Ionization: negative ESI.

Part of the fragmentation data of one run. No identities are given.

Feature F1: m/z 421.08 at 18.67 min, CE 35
Tall (over 20%): 375.00. Medium (5 to 20%): 375.98. Short (up to 5%): 352.91.

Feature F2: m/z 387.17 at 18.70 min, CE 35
Tall (over 20%): 369.06, 162.98. Medium (5 to 20%): 370.07, 347.77, 341.10, 163.99. Short (up to 5%): 343.92, 342.00, 318.80, 224.95, 222.91, 209.04, 113.02.

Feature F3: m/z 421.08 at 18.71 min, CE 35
Tall (over 20%): 374.97. Medium (5 to 20%): 376.07. Short (up to 5%): 352.75.

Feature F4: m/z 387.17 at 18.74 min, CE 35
Tall (over 20%): 162.99. Medium (5 to 20%): 369.12, 341.07, 164.12. Short (up to 5%): 370.01, 350.02, 347.99, 341.96, 318.89, 225.10, 224.11, 209.12, 206.95, 113.00.

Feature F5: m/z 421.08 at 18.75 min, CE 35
Tall (over 20%): 375.00. Medium (5 to 20%): 376.11. Short (up to 5%): 352.95.

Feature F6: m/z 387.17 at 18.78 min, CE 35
Tall (over 20%): 369.07, 163.04. Medium (5 to 20%): 370.16, 347.80, 341.00, 164.16. Short (up to 5%): 343.96, 341.83, 319.05, 225.13, 224.02, 207.00, 118.86.

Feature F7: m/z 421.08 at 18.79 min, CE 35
Tall (over 20%): 374.99. Medium (5 to 20%): 375.97. Short (up to 5%): 352.88.

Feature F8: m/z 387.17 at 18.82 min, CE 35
Tall (over 20%): 369.16, 163.01. Medium (5 to 20%): 341.11, 163.99. Short (up to 5%): 370.23, 342.01, 328.94, 318.81, 224.13, 223.07, 209.20, 147.07.

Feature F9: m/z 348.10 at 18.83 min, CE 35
Tall (over 20%): 303.99, 290.85, 206.97. Medium (5 to 20%): 305.04, 278.83, 208.08. Short (up to 5%): 280.96.

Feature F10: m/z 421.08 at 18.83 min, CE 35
Tall (over 20%): 374.98. Medium (5 to 20%): 376.02. Short (up to 5%): 352.82.

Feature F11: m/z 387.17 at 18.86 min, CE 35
Tall (over 20%): 163.03. Medium (5 to 20%): 369.05, 347.77, 341.03, 164.02. Short (up to 5%): 370.21, 349.06, 342.05, 318.82, 224.16, 222.97, 207.03.

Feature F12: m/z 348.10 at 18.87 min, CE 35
Tall (over 20%): 304.00, 290.87, 206.99. Medium (5 to 20%): 305.08, 278.87. Short (up to 5%): 302.83, 280.85, 208.10.

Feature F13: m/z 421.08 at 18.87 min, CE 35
Tall (over 20%): 375.07. Medium (5 to 20%): 376.04.

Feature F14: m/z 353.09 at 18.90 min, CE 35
Tall (over 20%): 190.99. Medium (5 to 20%): 191.94, 178.93, 173.01.

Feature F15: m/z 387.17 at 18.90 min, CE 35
Tall (over 20%): 162.98. Medium (5 to 20%): 370.24, 369.12, 347.83, 341.11, 164.00. Short (up to 5%): 349.84, 343.95, 318.87, 225.06, 224.03, 206.90.

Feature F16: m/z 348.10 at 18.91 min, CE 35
Tall (over 20%): 303.94, 290.84, 206.96. Medium (5 to 20%): 304.99, 278.92, 208.06.

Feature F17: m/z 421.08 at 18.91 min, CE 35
Tall (over 20%): 375.04. Medium (5 to 20%): 376.00. Short (up to 5%): 352.80.

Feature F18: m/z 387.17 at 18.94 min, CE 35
Tall (over 20%): 369.06, 163.02. Medium (5 to 20%): 341.90, 340.98, 224.06, 207.01, 164.08. Short (up to 5%): 370.13, 349.96, 347.86, 344.11, 318.74, 225.19, 223.12.

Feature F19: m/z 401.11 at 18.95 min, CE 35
Tall (over 20%): 354.94. Medium (5 to 20%): 355.96, 239.14, 193.01.

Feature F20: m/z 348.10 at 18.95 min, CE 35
Tall (over 20%): 304.03, 290.94, 207.00. Medium (5 to 20%): 304.99, 278.91, 208.17. Short (up to 5%): 281.00.

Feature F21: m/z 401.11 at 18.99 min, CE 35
Tall (over 20%): 354.98. Medium (5 to 20%): 355.98, 238.98, 193.03.

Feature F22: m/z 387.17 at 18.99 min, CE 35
Tall (over 20%): 369.14, 163.01. Medium (5 to 20%): 340.97, 318.92, 224.10, 207.00, 164.08. Short (up to 5%): 370.09, 348.31, 347.61, 344.19, 343.22, 342.12, 225.04.

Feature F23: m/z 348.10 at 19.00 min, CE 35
Tall (over 20%): 304.05, 290.84, 207.02. Medium (5 to 20%): 305.18, 278.99, 208.06. Short (up to 5%): 302.92, 280.97.

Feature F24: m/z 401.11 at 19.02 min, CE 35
Tall (over 20%): 354.98. Medium (5 to 20%): 356.00, 239.08, 192.97.

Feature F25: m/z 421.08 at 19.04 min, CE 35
Tall (over 20%): 374.99. Medium (5 to 20%): 376.00.

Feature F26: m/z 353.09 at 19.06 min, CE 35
Tall (over 20%): 191.03. Medium (5 to 20%): 192.10, 179.02, 172.95.

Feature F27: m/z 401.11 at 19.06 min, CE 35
Tall (over 20%): 354.96. Medium (5 to 20%): 355.98, 239.03, 193.01. Short (up to 5%): 333.02, 235.07.

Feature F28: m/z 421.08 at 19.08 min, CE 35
Tall (over 20%): 375.02. Medium (5 to 20%): 375.96.

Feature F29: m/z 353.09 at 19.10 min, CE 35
Tall (over 20%): 191.02. Medium (5 to 20%): 192.03, 179.02, 172.97.

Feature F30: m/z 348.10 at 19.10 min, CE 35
Tall (over 20%): 303.96, 290.88, 206.98. Medium (5 to 20%): 305.04, 278.86, 184.95. Short (up to 5%): 280.99, 207.98.

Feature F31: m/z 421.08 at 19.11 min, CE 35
Tall (over 20%): 375.02. Medium (5 to 20%): 375.99.

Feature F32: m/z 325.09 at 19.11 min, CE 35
Tall (over 20%): 162.93. Medium (5 to 20%): 163.99, 118.97. Short (up to 5%): 145.03.

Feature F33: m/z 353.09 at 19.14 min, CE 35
Tall (over 20%): 190.93. Medium (5 to 20%): 192.08, 178.97, 172.98.

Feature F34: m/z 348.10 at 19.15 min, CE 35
Tall (over 20%): 303.98, 290.84, 207.01. Medium (5 to 20%): 305.11, 278.89, 207.99, 184.97. Short (up to 5%): 303.05, 281.03.

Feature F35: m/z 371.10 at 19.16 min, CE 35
Tall (over 20%): 324.94. Medium (5 to 20%): 286.93, 162.88. Short (up to 5%): 332.98, 326.07.

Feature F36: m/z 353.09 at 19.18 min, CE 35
Tall (over 20%): 190.98. Medium (5 to 20%): 191.99, 178.97, 173.07.

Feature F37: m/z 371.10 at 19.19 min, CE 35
Tall (over 20%): 324.93. Medium (5 to 20%): 286.77, 163.08. Short (up to 5%): 326.64, 325.81.

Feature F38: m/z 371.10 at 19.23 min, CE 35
Tall (over 20%): 324.93. Medium (5 to 20%): 286.95, 163.01. Short (up to 5%): 325.90, 209.08.

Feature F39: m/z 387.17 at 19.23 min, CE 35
Tall (over 20%): 369.11, 163.04. Medium (5 to 20%): 341.02, 225.02, 207.03, 164.03. Short (up to 5%): 370.09, 347.95, 344.08.

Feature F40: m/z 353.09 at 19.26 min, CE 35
Tall (over 20%): 191.02. Medium (5 to 20%): 191.99, 179.04, 172.94.

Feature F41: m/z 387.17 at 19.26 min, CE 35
Tall (over 20%): 369.16, 163.03. Medium (5 to 20%): 370.13, 207.08, 164.04. Short (up to 5%): 348.24, 342.10, 341.06, 225.19, 224.50, 113.04.

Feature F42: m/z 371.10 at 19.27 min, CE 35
Tall (over 20%): 324.91. Medium (5 to 20%): 286.94, 163.01. Short (up to 5%): 325.83, 209.03.

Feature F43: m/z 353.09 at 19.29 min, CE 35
Tall (over 20%): 190.97. Medium (5 to 20%): 191.95, 178.93, 172.99.

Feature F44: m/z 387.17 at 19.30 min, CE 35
Tall (over 20%): 369.11, 163.07. Medium (5 to 20%): 164.03. Short (up to 5%): 370.10, 225.10, 207.07, 112.99.

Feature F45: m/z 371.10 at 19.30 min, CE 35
Tall (over 20%): 324.96. Medium (5 to 20%): 286.77, 163.07. Short (up to 5%): 326.11, 209.04.

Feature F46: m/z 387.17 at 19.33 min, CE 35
Tall (over 20%): 369.18, 162.99. Medium (5 to 20%): 370.21, 164.09. Short (up to 5%): 341.04, 225.03, 206.95.

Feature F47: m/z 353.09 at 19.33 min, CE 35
Tall (over 20%): 190.98. Medium (5 to 20%): 191.98, 179.03, 173.08.

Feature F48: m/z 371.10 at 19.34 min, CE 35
Tall (over 20%): 324.99. Medium (5 to 20%): 326.01, 286.94, 162.90. Short (up to 5%): 334.98, 326.81, 209.04, 190.05.

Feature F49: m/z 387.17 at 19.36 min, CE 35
Tall (over 20%): 369.10, 163.02. Medium (5 to 20%): 369.99, 164.10. Short (up to 5%): 225.22, 207.10, 119.03.

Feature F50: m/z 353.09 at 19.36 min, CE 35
Tall (over 20%): 191.04. Medium (5 to 20%): 192.01, 179.02, 173.01.

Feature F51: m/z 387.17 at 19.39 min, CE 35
Tall (over 20%): 369.15, 163.04. Medium (5 to 20%): 370.16, 164.12. Short (up to 5%): 209.15, 207.01, 160.95.

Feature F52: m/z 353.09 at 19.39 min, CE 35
Tall (over 20%): 190.96. Medium (5 to 20%): 192.08, 178.99, 173.01.

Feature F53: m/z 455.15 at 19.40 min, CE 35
Tall (over 20%): 409.08, 387.13. Medium (5 to 20%): 410.09, 388.21. Short (up to 5%): 375.01, 341.10.

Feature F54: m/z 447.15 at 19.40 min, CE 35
Tall (over 20%): 401.07. Medium (5 to 20%): 409.05, 402.08, 387.24. Short (up to 5%): 388.15.

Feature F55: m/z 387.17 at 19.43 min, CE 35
Tall (over 20%): 369.11, 163.02. Medium (5 to 20%): 164.12. Short (up to 5%): 370.12, 206.99, 118.93.

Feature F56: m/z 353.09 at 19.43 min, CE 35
Tall (over 20%): 190.96. Medium (5 to 20%): 191.98, 178.97, 173.02.

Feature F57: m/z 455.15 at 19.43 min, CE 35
Tall (over 20%): 409.10, 387.08. Medium (5 to 20%): 410.10, 388.19. Short (up to 5%): 341.13.

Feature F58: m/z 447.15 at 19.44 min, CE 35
Tall (over 20%): 402.04, 401.08. Medium (5 to 20%): 409.13, 387.16. Short (up to 5%): 388.16.

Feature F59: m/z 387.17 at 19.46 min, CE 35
Tall (over 20%): 369.03, 162.99. Medium (5 to 20%): 370.11, 164.04. Short (up to 5%): 206.99.

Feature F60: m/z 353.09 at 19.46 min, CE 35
Tall (over 20%): 190.97. Medium (5 to 20%): 191.99, 179.03, 172.98.

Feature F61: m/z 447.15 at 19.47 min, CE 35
Tall (over 20%): 401.10. Medium (5 to 20%): 409.05, 402.05, 387.18. Short (up to 5%): 388.18.

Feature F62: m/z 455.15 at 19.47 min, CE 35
Tall (over 20%): 409.07, 387.07. Medium (5 to 20%): 410.08, 388.11. Short (up to 5%): 341.12.

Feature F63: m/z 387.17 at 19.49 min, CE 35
Tall (over 20%): 369.11, 163.02. Medium (5 to 20%): 164.15. Short (up to 5%): 370.13, 225.16, 207.15, 118.97.

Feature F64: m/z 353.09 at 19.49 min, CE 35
Tall (over 20%): 190.94. Medium (5 to 20%): 191.94, 178.96, 173.02.

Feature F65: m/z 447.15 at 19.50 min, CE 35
Tall (over 20%): 401.08. Medium (5 to 20%): 409.09, 402.03, 387.17. Short (up to 5%): 388.17.

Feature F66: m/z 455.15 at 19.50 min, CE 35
Tall (over 20%): 409.06, 387.14. Medium (5 to 20%): 410.07, 388.14.

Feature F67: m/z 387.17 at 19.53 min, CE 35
Tall (over 20%): 369.05, 162.97. Medium (5 to 20%): 370.15, 207.06, 164.11. Short (up to 5%): 113.05.

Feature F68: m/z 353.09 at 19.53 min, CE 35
Tall (over 20%): 190.97. Medium (5 to 20%): 191.96, 178.96. Short (up to 5%): 172.99.

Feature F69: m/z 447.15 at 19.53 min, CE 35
Tall (over 20%): 401.08. Medium (5 to 20%): 402.16, 387.18. Short (up to 5%): 409.04.

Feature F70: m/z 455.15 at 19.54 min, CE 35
Tall (over 20%): 409.06, 387.14. Medium (5 to 20%): 410.03, 388.12. Short (up to 5%): 375.11, 340.97.

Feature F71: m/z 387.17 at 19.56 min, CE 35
Tall (over 20%): 369.06, 163.02. Medium (5 to 20%): 370.16, 164.10. Short (up to 5%): 341.09, 225.14, 209.09, 206.96, 113.01.

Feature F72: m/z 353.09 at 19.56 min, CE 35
Tall (over 20%): 191.02. Medium (5 to 20%): 192.02, 179.06. Short (up to 5%): 172.95.

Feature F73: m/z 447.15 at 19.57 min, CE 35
Tall (over 20%): 401.07. Medium (5 to 20%): 402.08, 387.22. Short (up to 5%): 409.13, 388.24.

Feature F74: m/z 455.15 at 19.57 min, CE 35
Tall (over 20%): 409.08, 387.14. Medium (5 to 20%): 410.07, 388.08. Short (up to 5%): 375.13, 367.14, 292.93.

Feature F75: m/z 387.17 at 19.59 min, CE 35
Tall (over 20%): 369.20, 163.07. Medium (5 to 20%): 341.30, 207.08, 164.12. Short (up to 5%): 370.11, 225.04, 209.06, 112.95.

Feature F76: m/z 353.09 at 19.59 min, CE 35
Tall (over 20%): 190.97. Medium (5 to 20%): 191.99, 178.95. Short (up to 5%): 173.07.

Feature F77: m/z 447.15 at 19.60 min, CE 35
Tall (over 20%): 401.09. Medium (5 to 20%): 402.05, 387.17. Short (up to 5%): 409.07.

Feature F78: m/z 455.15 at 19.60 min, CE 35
Tall (over 20%): 410.06, 409.07, 387.06. Medium (5 to 20%): 388.18. Short (up to 5%): 375.02, 374.10, 367.19, 292.89.

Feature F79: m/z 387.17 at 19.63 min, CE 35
Tall (over 20%): 369.10, 162.98. Medium (5 to 20%): 207.04, 164.16. Short (up to 5%): 370.11, 341.22.

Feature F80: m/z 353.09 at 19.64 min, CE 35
Tall (over 20%): 191.02. Medium (5 to 20%): 191.98. Short (up to 5%): 179.02, 172.98.

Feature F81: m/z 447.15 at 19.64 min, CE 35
Tall (over 20%): 402.02, 401.05. Medium (5 to 20%): 387.14. Short (up to 5%): 409.14, 388.23.

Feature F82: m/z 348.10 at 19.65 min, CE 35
Tall (over 20%): 304.02, 290.93, 207.02. Medium (5 to 20%): 305.04, 278.84. Short (up to 5%): 302.89, 280.85, 208.10.

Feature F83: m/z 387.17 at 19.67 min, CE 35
Tall (over 20%): 369.12, 162.99. Medium (5 to 20%): 207.01, 164.12. Short (up to 5%): 370.19, 341.02, 319.35, 225.03, 143.08.

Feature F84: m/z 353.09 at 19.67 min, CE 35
Tall (over 20%): 191.01. Medium (5 to 20%): 192.09, 179.03. Short (up to 5%): 172.90.

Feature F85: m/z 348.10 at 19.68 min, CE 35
Tall (over 20%): 303.96, 290.86, 206.94. Medium (5 to 20%): 304.93, 278.82. Short (up to 5%): 280.97, 208.01.

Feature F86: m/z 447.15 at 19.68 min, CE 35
Tall (over 20%): 401.99, 401.03, 387.14. Medium (5 to 20%): 409.08. Short (up to 5%): 410.07, 388.17, 379.95, 378.81, 221.02.

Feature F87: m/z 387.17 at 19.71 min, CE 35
Tall (over 20%): 369.07, 163.04. Medium (5 to 20%): 341.06, 207.13, 164.12. Short (up to 5%): 370.12, 347.87, 225.06, 209.22, 142.99, 112.92.

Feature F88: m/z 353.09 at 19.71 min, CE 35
Tall (over 20%): 190.98. Medium (5 to 20%): 191.97. Short (up to 5%): 179.00, 172.92.

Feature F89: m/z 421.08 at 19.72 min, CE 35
Tall (over 20%): 375.03. Medium (5 to 20%): 375.96.

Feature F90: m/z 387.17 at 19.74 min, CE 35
Tall (over 20%): 369.07, 162.98. Medium (5 to 20%): 370.09, 207.00, 163.93. Short (up to 5%): 348.00, 341.08, 319.10, 225.20, 160.93.

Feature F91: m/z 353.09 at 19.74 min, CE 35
Tall (over 20%): 190.99. Medium (5 to 20%): 192.08, 179.04. Short (up to 5%): 173.02.
